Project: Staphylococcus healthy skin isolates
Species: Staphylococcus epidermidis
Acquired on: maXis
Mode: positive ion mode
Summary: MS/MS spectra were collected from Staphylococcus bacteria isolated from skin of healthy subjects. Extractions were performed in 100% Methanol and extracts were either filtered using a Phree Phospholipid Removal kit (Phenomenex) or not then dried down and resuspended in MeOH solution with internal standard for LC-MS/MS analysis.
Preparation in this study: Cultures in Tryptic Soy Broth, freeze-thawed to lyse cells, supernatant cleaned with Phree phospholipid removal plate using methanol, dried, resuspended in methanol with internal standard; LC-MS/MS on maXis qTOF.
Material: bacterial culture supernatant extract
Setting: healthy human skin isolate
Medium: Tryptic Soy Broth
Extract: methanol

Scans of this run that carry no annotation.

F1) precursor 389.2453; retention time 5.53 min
|peak_mz|Rel. Int.|
|:-:|:-:|
|132.080|7|
|150.102|8|
|160.087|8|
|198.195|9|
|204.135|6|
|218.087|10|
|218.153|100|
|219.101|16|
|219.157|37|
|326.293|6|
|337.117|6|
|361.201|5|
|370.259|15|
|371.238|6|
|371.268|5|
|387.287|4|
|389.251|44|

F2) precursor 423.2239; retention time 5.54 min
|peak_mz|Rel. Int.|
|:-:|:-:|
|120.084|13|
|143.115|25|
|187.148|19|
|201.128|12|
|211.135|12|
|215.144|16|
|218.148|37|
|219.160|15|
|234.126|15|
|252.139|73|
|253.134|23|
|316.244|18|
|325.144|17|
|330.137|13|
|348.197|13|
|369.209|19|
|373.276|14|
|423.230|100|

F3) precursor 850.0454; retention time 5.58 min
|peak_mz|Rel. Int.|
|:-:|:-:|
|227.096|19|
|228.912|15|
|236.958|13|
|245.928|11|
|254.970|11|
|319.956|11|
|339.924|14|
|344.191|12|
|356.264|12|
|388.988|14|
|543.947|16|
|583.920|11|
|675.988|37|
|807.858|11|
|807.986|100|
|808.991|38|
|810.010|12|
|850.046|17|

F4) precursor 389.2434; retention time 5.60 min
|peak_mz|Rel. Int.|
|:-:|:-:|
|149.116|8|
|189.119|8|
|200.114|15|
|201.141|11|
|218.099|10|
|218.154|100|
|219.161|26|
|220.139|10|
|245.167|10|
|246.179|12|
|340.249|7|
|352.211|7|
|383.074|12|
|385.288|8|
|386.352|7|
|387.338|22|

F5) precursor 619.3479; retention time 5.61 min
|peak_mz|Rel. Int.|
|:-:|:-:|
|134.070|20|
|163.188|15|
|218.155|31|
|229.133|43|
|245.934|16|
|257.127|15|
|292.930|14|
|309.951|15|
|320.200|26|
|374.208|43|
|375.236|20|
|379.207|18|
|391.977|15|
|405.205|35|
|453.243|22|
|509.321|15|
|602.243|17|
|619.349|100|

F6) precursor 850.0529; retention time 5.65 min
|peak_mz|Rel. Int.|
|:-:|:-:|
|230.928|14|
|262.117|12|
|319.926|13|
|360.111|12|
|360.155|14|
|408.999|14|
|443.194|13|
|445.210|14|
|523.247|13|
|583.967|21|
|675.946|12|
|676.990|13|
|769.090|13|
|807.929|32|
|807.995|100|
|808.987|20|
|809.994|15|
|850.050|63|

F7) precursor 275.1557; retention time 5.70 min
|peak_mz|Rel. Int.|
|:-:|:-:|
|102.057|25|
|165.059|23|
|221.114|21|
|230.239|11|
|258.183|19|
|275.155|100|

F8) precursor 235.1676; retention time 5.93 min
|peak_mz|Rel. Int.|
|:-:|:-:|
|186.040|14|
|235.168|100|

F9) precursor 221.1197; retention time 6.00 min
|peak_mz|Rel. Int.|
|:-:|:-:|
|137.053|3|
|151.112|18|
|165.055|10|
|172.105|7|
|180.110|11|
|194.125|9|
|221.118|100|

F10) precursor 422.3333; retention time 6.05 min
|peak_mz|Rel. Int.|
|:-:|:-:|
|86.094|19|
|110.072|33|
|133.059|6|
|156.074|56|
|157.080|16|
|171.102|6|
|225.134|10|
|255.213|16|
|398.243|15|
|422.328|100|

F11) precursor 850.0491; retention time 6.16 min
|peak_mz|Rel. Int.|
|:-:|:-:|
|231.082|13|
|245.943|27|
|248.142|11|
|268.091|10|
|286.141|16|
|301.133|10|
|324.934|12|
|328.124|15|
|413.165|11|
|437.318|15|
|469.969|12|
|471.949|10|
|643.967|13|
|675.995|17|
|676.952|9|
|807.859|11|
|807.998|100|
|850.060|30|

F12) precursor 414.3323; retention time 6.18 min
|peak_mz|Rel. Int.|
|:-:|:-:|
|113.070|4|
|159.078|32|
|160.080|6|
|262.270|6|
|353.304|9|
|356.243|6|
|396.334|5|
|397.208|5|
|397.304|100|
|398.308|34|
